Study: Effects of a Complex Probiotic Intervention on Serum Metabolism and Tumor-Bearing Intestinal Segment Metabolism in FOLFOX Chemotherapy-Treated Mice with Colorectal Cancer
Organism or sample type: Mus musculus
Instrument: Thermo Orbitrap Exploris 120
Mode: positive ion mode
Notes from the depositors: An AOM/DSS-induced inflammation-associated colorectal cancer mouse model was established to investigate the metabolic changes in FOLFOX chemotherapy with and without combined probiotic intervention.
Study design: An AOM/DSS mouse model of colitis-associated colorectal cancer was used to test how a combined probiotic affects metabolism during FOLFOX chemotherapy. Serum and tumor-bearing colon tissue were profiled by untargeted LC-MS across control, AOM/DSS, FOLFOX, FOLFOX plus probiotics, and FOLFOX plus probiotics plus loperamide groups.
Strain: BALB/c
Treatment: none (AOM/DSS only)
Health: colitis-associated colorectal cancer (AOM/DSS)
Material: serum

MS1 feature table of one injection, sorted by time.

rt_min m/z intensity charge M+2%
3.70 402.098 8.4e4 - -
3.70 195.123 7.8e4 - -
3.70 125.107 7.7e4 - -
3.70 89.071 7.2e4 - -
3.70 203.139 6.9e4 - -
3.70 338.342 6.8e4 - -
3.70 375.066 6.7e4 - -
3.70 138.077 6.6e4 - -
3.70 289.072 6.5e4 - -
3.72 316.175 1.1e6 1 -
3.72 214.107 4.1e5 - -
3.72 148.074 3.5e5 - -
3.72 190.119 2.5e5 - -
3.72 213.066 1.6e5 - -
3.72 259.140 1.5e5 - -
3.72 228.196 1.4e5 - -
3.72 205.118 1.1e5 - -
3.72 131.047 8.0e4 - -
3.72 276.018 7.2e4 - -
3.72 337.143 6.8e4 - -
3.73 118.086 1.4e6 - -
3.73 132.102 1.2e6 - -
3.73 360.201 6.5e5 - -
3.73 464.117 4.3e5 - -
3.73 172.133 1.7e5 - -
3.74 705.246 2.9e6 1 -
3.74 622.173 1.7e6 1 -
3.74 408.643 7.1e5 - -
3.74 161.130 6.8e5 - -
3.74 101.060 4.3e5 - -
3.74 222.022 2.5e5 - -
3.74 198.974 2.2e5 - -
3.74 421.132 2.2e5 - -
3.74 467.120 1.8e5 - -
3.74 318.077 1.4e5 - -
3.74 758.221 1.3e5 - -
3.75 125.000 2.1e6 - -
3.75 240.099 1.0e6 - -
3.75 579.683 9.7e5 - -
3.75 261.605 9.5e5 - -
